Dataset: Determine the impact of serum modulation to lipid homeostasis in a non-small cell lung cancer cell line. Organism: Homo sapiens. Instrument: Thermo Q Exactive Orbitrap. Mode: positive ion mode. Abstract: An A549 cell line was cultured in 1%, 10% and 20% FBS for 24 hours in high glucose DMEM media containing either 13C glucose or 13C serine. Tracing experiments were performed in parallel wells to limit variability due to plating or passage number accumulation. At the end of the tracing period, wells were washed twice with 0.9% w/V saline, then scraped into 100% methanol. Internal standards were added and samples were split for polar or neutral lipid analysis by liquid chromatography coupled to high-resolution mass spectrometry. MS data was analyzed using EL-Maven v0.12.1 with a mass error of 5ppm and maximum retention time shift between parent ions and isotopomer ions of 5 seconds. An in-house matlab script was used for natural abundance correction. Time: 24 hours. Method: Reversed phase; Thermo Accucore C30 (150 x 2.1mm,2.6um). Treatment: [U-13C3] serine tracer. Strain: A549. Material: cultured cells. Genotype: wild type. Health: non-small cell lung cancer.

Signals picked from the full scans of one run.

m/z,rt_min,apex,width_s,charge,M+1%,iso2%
584.525,19.16,9.2e6,6,1,35,7
864.647,19.16,3.3e6,23,1,53,-
589.480,19.16,2.3e6,7,1,34,7
549.488,19.16,1.7e6,6,1,37,7
826.631,19.16,1.6e6,26,1,54,-
313.273,19.16,1.1e6,8,1,19,-
311.258,19.16,9.4e5,6,1,18,-
778.574,19.17,3.8e6,11,1,49,20
1368.382,19.18,1.9e6,5,1,120,-
610.540,19.19,4.2e6,6,1,60,-
660.556,19.19,1.3e6,6,1,45,11
704.559,19.20,1.4e6,6,1,48,27
615.496,19.20,1.1e6,6,1,42,9
768.588,19.21,5.2e6,14,1,44,-
890.663,19.23,2.2e6,11,-,-,-
796.585,19.24,2.2e6,6,1,57,45
797.624,19.25,7.8e6,10,1,23,4
891.666,19.26,1.2e6,14,-,-,-
599.610,19.26,4.0e6,5,1,40,7
581.599,19.26,1.9e6,5,1,40,6
773.579,19.26,1.8e6,5,1,19,-
621.592,19.26,1.1e6,6,1,41,-
796.620,19.27,1.6e7,10,-,-,-
770.570,19.27,6.8e6,6,1,51,-
794.708,19.27,6.7e6,7,1,46,12
822.636,19.27,2.4e6,12,1,57,14
755.578,19.28,2.8e6,6,1,54,12
785.654,19.29,6.7e6,7,1,47,26
784.584,19.30,4.3e6,9,1,41,-
762.601,19.32,1.2e8,10,1,47,12
814.631,19.32,7.5e7,13,1,52,14
836.613,19.33,3.3e6,10,1,54,-
760.641,19.34,1.7e6,11,-,-,-
810.598,19.35,2.1e7,13,1,47,-
799.606,19.35,7.7e5,8,2,110,-
759.638,19.37,3.6e6,11,-,-,-
720.555,19.37,1.7e6,7,1,47,42
826.571,19.37,1.7e6,11,1,53,16
788.617,19.38,4.4e8,11,1,50,14
772.586,19.38,5.6e6,7,1,46,-
761.644,19.38,1.2e6,10,-,-,-
811.668,19.39,2.0e7,10,1,53,34
758.606,19.41,3.4e6,19,1,44,-
686.571,19.41,9.4e5,7,1,47,-
833.649,19.41,8.7e5,12,-,-,-
746.571,19.42,6.6e7,7,1,51,56
605.550,19.42,5.6e6,6,1,43,9
768.551,19.42,4.4e6,7,1,48,-
778.575,19.44,1.6e6,7,1,51,-
770.557,19.45,2.2e6,7,1,40,-
832.240,19.46,4.2e7,7,1,79,68
754.574,19.46,6.5e6,7,1,47,-
716.559,19.46,1.9e6,7,1,46,-
796.585,19.52,9.4e5,7,1,61,67
598.541,19.55,9.1e5,6,1,38,-
603.572,19.57,8.3e6,6,1,38,7
568.534,19.57,1.3e6,5,1,38,7
332.321,19.57,8.9e5,5,1,22,-
608.528,19.58,4.0e6,6,1,36,-
840.648,19.59,4.8e6,18,1,48,12
776.618,19.59,1.7e6,22,1,46,13
734.606,19.59,1.2e6,27,-,-,-
760.622,19.60,2.5e6,16,1,40,-
799.641,19.60,8.6e5,13,-,-,-
798.638,19.64,2.0e6,31,-,-,-
780.592,19.66,2.0e6,6,1,42,20
866.664,19.68,2.1e6,17,1,47,12
565.569,19.69,9.7e6,8,1,38,6
754.576,19.69,3.3e6,6,1,44,-
799.670,19.70,5.0e6,9,1,50,34
644.562,19.71,9.8e5,8,1,44,-
828.649,19.78,1.6e6,14,-,-,-
802.633,19.81,4.6e6,15,1,42,10
906.261,19.82,3.3e7,6,1,89,79
704.559,19.82,9.1e5,7,1,46,20
803.664,19.82,9.0e5,12,1,56,58
730.575,19.84,1.5e7,7,1,45,15
752.557,19.84,2.1e6,7,1,44,9
773.652,19.84,7.8e5,11,1,51,24
660.559,19.88,3.4e6,5,1,40,-
655.604,19.89,1.0e7,6,1,43,8
772.622,19.91,1.5e7,16,1,46,-
586.541,19.92,1.5e7,6,1,40,7
313.274,19.92,5.5e6,6,1,19,2
591.496,19.92,5.0e6,6,1,37,6
551.504,19.92,3.8e6,6,1,35,6
780.590,19.92,1.4e6,7,1,41,-
633.486,19.92,1.1e6,7,1,36,-
1212.033,19.92,8.4e5,5,1,77,32
612.557,19.93,2.8e7,6,1,41,8
617.512,19.93,8.8e6,7,1,39,7
577.519,19.93,4.9e6,6,1,39,7
339.289,19.93,4.0e6,6,1,21,-
640.588,19.93,1.1e6,6,1,43,10
603.535,19.93,1.1e6,6,1,43,11
1186.017,19.93,8.5e5,5,1,77,33
638.572,19.94,9.7e6,6,1,41,4
643.527,19.95,2.5e6,6,1,39,7
800.655,19.95,1.0e6,19,1,52,-
662.572,19.97,1.1e6,5,1,38,7
829.679,19.99,1.2e6,9,1,52,32
627.641,20.01,8.3e6,6,1,41,8
609.631,20.01,3.6e6,5,1,37,7
649.623,20.01,2.6e6,6,1,40,9
848.653,20.01,1.0e6,17,1,51,-
813.685,20.05,1.0e8,9,1,59,65
774.637,20.05,2.0e7,12,1,44,11
748.621,20.05,1.4e7,12,1,44,10
835.666,20.05,8.4e6,9,1,55,61
822.740,20.05,8.3e6,9,1,45,11
838.675,20.05,1.8e6,10,1,25,-
812.691,20.05,1.6e6,6,-,-,-
810.684,20.05,1.4e6,6,1,52,-
796.621,20.05,8.7e5,14,-,-,-
681.619,20.08,3.7e6,6,1,43,9
686.574,20.08,9.8e5,6,1,47,-
826.676,20.10,1.1e6,6,1,50,38
548.504,20.11,2.8e6,6,1,32,5
824.651,20.11,1.1e6,20,1,59,-
850.668,20.14,9.8e5,13,1,55,15
646.613,20.14,9.1e5,6,1,44,35
774.603,20.15,1.1e6,11,1,55,42
980.279,20.16,2.6e7,5,1,96,89
816.649,20.16,1.3e7,16,-,-,-
842.663,20.16,8.8e6,14,1,52,12
892.679,20.16,1.0e6,13,1,56,-
839.700,20.16,9.5e5,11,-,-,-
787.670,20.17,2.5e7,12,1,55,59
790.633,20.17,4.4e6,12,1,41,-
817.652,20.19,6.4e6,15,1,24,5
809.652,20.19,1.8e6,10,1,56,54
868.679,20.25,1.7e6,22,-,-,-
332.321,20.29,1.1e6,5,1,21,-
869.683,20.29,8.7e5,22,-,-,-
631.604,20.30,1.3e7,5,1,41,8
636.559,20.30,5.4e6,5,1,40,-
596.567,20.30,2.0e6,5,1,32,8
344.321,20.30,1.3e6,5,1,17,-
626.572,20.30,8.2e5,8,1,38,-
817.707,20.36,5.6e6,10,1,33,7
1054.300,20.45,2.0e7,6,1,105,102
593.599,20.45,8.2e6,7,1,42,8
827.701,20.45,1.2e6,11,-,-,-
791.692,20.49,1.7e6,9,1,30,7
508.546,20.54,1.9e6,5,1,31,6
666.604,20.61,1.7e6,6,1,36,-
581.551,20.61,1.4e6,6,1,36,8
833.702,20.61,1.2e6,9,1,36,10
603.533,20.61,9.7e5,6,1,39,-
801.686,20.62,4.7e6,12,1,51,56
598.577,20.62,1.2e6,6,1,35,-
828.694,20.63,8.6e6,5,1,62,74
850.675,20.63,1.9e6,5,1,58,76
810.682,20.63,1.1e6,5,1,52,65
619.528,20.65,4.2e6,6,1,37,7
555.535,20.65,2.9e6,5,1,38,6
313.274,20.65,2.2e6,6,1,19,-
577.516,20.65,1.5e6,6,1,35,-
572.561,20.65,1.1e6,5,1,37,-
537.525,20.65,1.1e6,5,1,29,-
614.572,20.66,1.3e7,6,1,40,7
640.588,20.66,1.0e7,6,1,44,6
645.543,20.66,3.1e6,7,1,36,7
579.535,20.66,3.0e6,5,1,36,-
341.305,20.66,2.2e6,6,1,19,-
605.551,20.66,1.5e6,6,1,41,8
339.289,20.66,8.7e5,6,1,23,-
655.673,20.68,1.3e7,6,1,47,9
637.663,20.68,5.2e6,5,1,43,7
654.667,20.68,8.6e5,6,-,-,-
677.655,20.69,3.8e6,6,1,37,8
648.629,20.71,3.6e6,6,1,60,109
632.625,20.71,1.4e6,5,1,35,8
670.611,20.71,1.1e6,6,1,55,108
630.619,20.72,1.2e6,6,1,62,-
1128.318,20.73,1.7e7,5,1,111,-
814.706,20.81,3.5e6,5,-,-,-
812.699,20.81,3.0e6,5,1,51,-
834.680,20.81,8.5e5,5,1,67,-
622.614,20.81,8.5e5,8,1,51,-
836.687,20.81,1.0e6,6,-,-,-
842.719,20.84,1.4e6,11,-,-,-
841.716,20.87,2.5e6,12,-,-,-
843.723,20.87,1.6e6,12,1,38,9
870.695,20.90,7.4e6,12,1,50,12
896.711,20.90,1.2e6,18,1,61,-
802.669,20.90,1.1e6,13,1,47,-
920.710,20.90,9.9e5,10,-,-,-
844.679,20.91,4.6e6,14,1,46,12
837.682,20.93,3.6e6,10,1,58,67
815.701,20.94,4.2e7,12,1,60,71
648.629,20.95,2.0e6,5,1,53,40
989.783,20.95,7.8e5,5,2,146,-
1202.336,20.96,1.6e7,6,1,116,-
668.646,21.13,1.3e6,5,1,37,7
666.640,21.13,9.4e5,5,1,60,-
1276.356,21.18,1.3e7,5,1,124,-
536.577,21.20,1.9e6,5,1,32,6
565.605,21.29,2.8e6,5,1,31,5
642.604,21.31,2.4e6,6,1,40,7
